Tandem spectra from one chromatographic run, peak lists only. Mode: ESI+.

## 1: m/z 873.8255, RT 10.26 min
261.2214  8, 263.2369  9, 573.4875  38, 574.4904  53, 575.5012  73, 576.5045  92, 577.5181  33, 578.5209  47, 599.5020  63, 600.5056  89, 601.5199  21, 602.5201  39, 838.7372  18, 856.7457  100

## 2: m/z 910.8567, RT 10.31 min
262.2535  8, 563.5012  14, 577.5199  12, 589.5192  100, 591.5345  17, 611.5052  20, 612.6082  14, 613.5204  20, 623.5023  27, 625.5190  13, 637.5208  11, 828.7130  9, 892.8488  81, 893.7575  43

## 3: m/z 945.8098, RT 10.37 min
88.1131  100, 89.1165  9, 550.4906  6, 575.5076  4, 576.5061  5, 604.5381  5, 928.8079  5

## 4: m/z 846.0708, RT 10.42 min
184.0677  11, 547.4656  100, 572.4868  28, 575.5064  9, 758.5468  32, 828.7811  67

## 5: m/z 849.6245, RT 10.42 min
263.2374  2, 547.4730  2, 548.4710  4, 549.4883  16, 550.4908  25, 551.5034  31, 552.5061  51, 575.5035  55, 576.5060  100, 577.5181  11, 578.5219  21, 603.5329  4, 604.5373  9, 832.7445  4

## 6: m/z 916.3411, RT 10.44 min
610.8722  11, 611.8781  77, 612.8849  74, 613.8903  37, 614.8931  5, 913.4233  2, 916.3381  100

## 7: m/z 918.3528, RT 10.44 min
611.9039  4, 612.8864  28, 613.8909  100, 614.8984  29, 615.8978  2, 915.4132  3, 918.3511  83

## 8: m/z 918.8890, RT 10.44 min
88.1132  1, 611.9103  1, 612.8839  10, 613.8906  100, 614.8950  52, 615.8931  4

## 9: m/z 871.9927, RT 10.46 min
573.4899  17, 573.5105  24, 574.4635  36, 574.4897  100, 575.5042  36, 576.4950  45, 577.5119  27, 598.5054  29, 600.5120  59, 601.5063  27, 686.6102  19, 686.6472  19, 854.7286  16, 857.7444  16

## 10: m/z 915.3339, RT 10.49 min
609.8647  4, 610.8734  38, 611.8802  40, 612.8856  26, 613.8920  9, 614.8962  1, 896.8751  2, 912.4241  1, 915.3340  100

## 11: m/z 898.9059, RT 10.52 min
339.2895  5, 551.5027  7, 575.5056  7, 577.5167  53, 599.5042  77, 601.5178  100, 603.5336  18, 625.5186  21, 863.7542  5, 881.7555  56

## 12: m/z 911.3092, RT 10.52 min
606.8264  5, 606.8580  7, 607.8536  25, 608.8429  6, 608.8646  18, 609.8572  7, 610.8641  5, 610.8846  9, 611.8839  6, 612.8818  3, 627.5326  4, 628.5373  8, 637.5496  5, 911.3094  100

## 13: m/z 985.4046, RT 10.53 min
88.1149  20, 102.1294  36, 601.5166  3, 604.5771  9, 985.4182  100

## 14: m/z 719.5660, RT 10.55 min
184.0721  7, 351.2319  100, 369.3474  19, 372.3549  9, 604.5335  48

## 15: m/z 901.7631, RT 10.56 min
577.5186  41, 578.5233  72, 579.5334  11, 580.5397  16, 599.5034  14, 600.5042  28, 601.5207  50, 602.5225  100, 603.5342  27, 604.5376  65, 606.5544  17, 627.5336  19, 628.5396  42, 884.7803  49

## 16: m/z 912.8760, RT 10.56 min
264.2679  27, 565.5208  38, 589.5202  17, 591.5344  75, 599.5098  18, 613.5141  26, 614.6095  12, 615.5336  27, 625.5237  18, 630.6181  31, 632.6353  100, 830.7328  30, 894.8670  91, 895.7808  28

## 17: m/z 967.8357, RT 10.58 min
59.0632  3, 577.5054  1, 593.5536  1, 646.5548  1, 668.5637  1, 670.5676  1, 855.7433  1, 856.7428  2, 882.7535  24, 882.8128  2, 885.7697  2, 907.8073  2, 950.7932  3, 967.8414  100

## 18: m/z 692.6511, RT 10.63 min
135.1151  2, 147.1129  3, 151.1507  2, 161.1316  3, 175.1483  3, 189.1626  2, 257.2246  3, 261.2598  3, 288.2810  2, 369.3521  54, 370.3541  100, 371.3571  72, 577.5214  2, 675.5997  3

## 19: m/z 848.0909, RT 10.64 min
547.4792  23, 548.4772  72, 549.4924  83, 550.4954  45, 551.4879  33, 565.4957  26, 574.4858  100, 575.5029  45, 575.5204  41, 576.5044  18, 577.5108  26, 577.5405  16, 602.5139  26, 662.5947  17

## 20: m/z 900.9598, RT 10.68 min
339.2892  2, 575.5034  2, 577.5225  6, 579.5394  8, 599.5035  11, 601.5186  100, 603.5345  61, 605.5474  2, 627.5355  8, 865.7787  2, 883.7767  20, 897.9182  2

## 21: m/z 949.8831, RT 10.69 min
88.1142  14, 102.1287  22, 301.1436  8, 612.8854  36, 613.8918  50, 644.9384  100, 645.9484  100, 646.9641  12, 932.8027  10

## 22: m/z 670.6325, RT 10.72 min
135.1175  3, 136.1182  3, 148.1209  2, 220.2205  3, 258.2261  3, 259.2421  4, 288.2720  3, 369.3428  2, 369.3571  11, 370.3554  50, 371.3603  100, 372.3607  87, 373.3615  22, 670.6297  90

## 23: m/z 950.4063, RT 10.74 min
88.1127  3, 301.1432  2, 603.5342  1, 605.5325  2, 612.8766  1, 613.8912  26, 629.5488  2, 629.5759  2, 644.9128  3, 644.9549  2, 645.9485  40, 651.5435  3, 655.5600  4, 950.4087  100

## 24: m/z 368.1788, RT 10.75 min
88.1132  100, 89.1164  50, 90.1185  6, 147.1194  5, 159.1201  3, 160.1212  8, 161.1284  5, 161.1390  7, 207.2164  3, 215.1810  4, 233.2248  7, 241.1973  3, 243.2082  4, 323.3156  4

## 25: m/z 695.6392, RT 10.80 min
136.1185  2, 147.1199  3, 162.1351  3, 245.2191  3, 249.2466  5, 258.2258  4, 369.1784  3, 369.3530  30, 370.3550  92, 371.3586  88, 372.3622  37, 579.5399  7, 580.5422  94, 695.6451  100

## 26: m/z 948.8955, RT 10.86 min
59.0636  1, 88.1126  10, 580.5402  1, 605.5615  1, 606.5568  1, 936.8205  1, 948.8906  100

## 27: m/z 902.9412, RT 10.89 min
265.2522  1, 339.2874  1, 575.4998  1, 577.5174  3, 601.5173  19, 602.5255  3, 603.5345  100, 604.5416  2, 605.5505  17, 629.5508  5, 885.8000  6

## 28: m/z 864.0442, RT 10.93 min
563.5369  49, 564.5405  100, 566.5642  3, 575.5010  2, 576.4962  2, 577.5170  14, 578.5274  25, 589.5545  47, 590.5604  100, 592.5709  3, 603.5413  5, 604.5220  2, 604.5513  6, 846.8058  29

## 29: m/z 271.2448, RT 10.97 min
81.0723  28, 88.1134  29, 91.0553  10, 107.0780  11, 127.9586  6, 133.1002  18, 135.1176  36, 166.9911  7, 169.9700  100, 185.1255  28, 210.9966  45, 229.1513  16, 230.0249  8

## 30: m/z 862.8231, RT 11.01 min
561.5292  7, 563.5428  44, 565.5539  37, 575.5073  10, 577.5164  9, 589.5525  74, 591.5736  5, 603.5369  6, 617.5756  1, 780.5656  1, 845.7419  1, 845.7974  11, 845.8685  1, 862.8167  100

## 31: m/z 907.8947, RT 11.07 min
550.4910  2, 577.5184  8, 578.5222  14, 579.5344  1, 580.5402  2, 605.5508  56, 606.5541  100, 607.5654  32, 608.5696  63, 633.5804  8, 634.5863  18, 662.6193  1, 890.8246  3, 904.9602  3

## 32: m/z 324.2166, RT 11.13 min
86.1031  1, 149.0228  59, 205.0844  29, 241.1584  3, 264.0526  1, 279.1593  62, 289.2147  1, 307.2681  2, 324.2180  100

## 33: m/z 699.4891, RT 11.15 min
253.2481  1, 369.3517  2, 370.3475  2, 370.3647  1, 579.5406  12, 601.5150  21, 639.1393  1, 697.2977  1, 699.4932  100

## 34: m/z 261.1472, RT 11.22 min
98.9740  100, 140.0001  81, 141.0383  58, 159.0270  99, 160.0351  62, 201.0136  97, 201.0686  14, 244.1520  15

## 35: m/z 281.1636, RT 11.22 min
65.0398  2, 93.0345  1, 94.0392  1, 121.0290  4, 122.0329  2, 123.0359  3, 149.0232  48, 150.0259  69, 151.0277  100, 205.0867  4, 206.0892  9, 207.0920  19, 281.1648  28

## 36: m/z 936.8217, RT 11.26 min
577.5177  24, 578.5212  71, 579.5259  61, 605.5491  14, 606.5538  44, 607.5547  65, 633.5815  16, 634.5836  57, 635.5919  88, 636.5972  94, 637.6035  100, 661.6140  16, 662.6158  67, 663.6202  93

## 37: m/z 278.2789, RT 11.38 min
88.1123  4, 97.9940  2, 98.9760  39, 104.9918  4, 121.0246  6, 149.0226  100, 158.0117  77, 205.0866  37, 218.0433  6, 218.0619  2, 218.0730  6, 243.1172  9, 260.1618  2, 261.2420  3

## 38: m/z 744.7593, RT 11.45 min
184.0747  16, 279.2354  4, 293.2448  4, 447.4953  28, 464.5237  5, 543.5872  3, 603.5294  9, 603.5634  3, 629.5394  12, 629.5654  8, 684.3862  4, 727.7299  50, 727.7685  20, 744.7648  100

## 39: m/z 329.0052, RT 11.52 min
88.1138  9, 98.9828  51, 102.1291  1, 174.9917  22, 174.9991  12, 176.9892  21, 181.0453  5, 250.9974  22, 252.9974  41, 268.9623  2, 288.0754  5, 329.0043  100

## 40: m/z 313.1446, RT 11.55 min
91.0543  69, 105.0245  2, 149.0222  100, 187.0313  4, 204.1105  4, 205.0834  33, 226.9931  7, 227.9918  7, 239.0670  5, 269.0309  9, 269.0494  5, 281.2491  3, 296.2216  2, 313.1404  55

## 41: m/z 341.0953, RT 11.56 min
59.0648  2, 102.0934  6, 102.1255  5, 152.0599  4, 228.0967  3, 229.0457  7, 263.0575  5, 280.9225  6, 280.9828  7, 281.0337  6, 341.0913  100

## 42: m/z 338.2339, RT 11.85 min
59.0623  100, 59.0897  4, 60.0637  20, 60.0829  43, 88.1124  5, 104.9911  6, 149.0209  9, 177.1653  5, 277.9539  9, 279.1582  19, 303.3044  6, 321.1918  7, 321.3134  30, 321.3270  4

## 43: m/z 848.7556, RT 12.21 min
263.2389  1, 547.4592  1, 549.4860  16, 551.5032  10, 575.5049  28, 577.5233  10, 603.5362  4, 662.6121  1, 663.6138  2, 663.6495  1, 723.3253  1, 780.5440  1, 790.6241  1, 848.7675  100

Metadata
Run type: pooled QC
Data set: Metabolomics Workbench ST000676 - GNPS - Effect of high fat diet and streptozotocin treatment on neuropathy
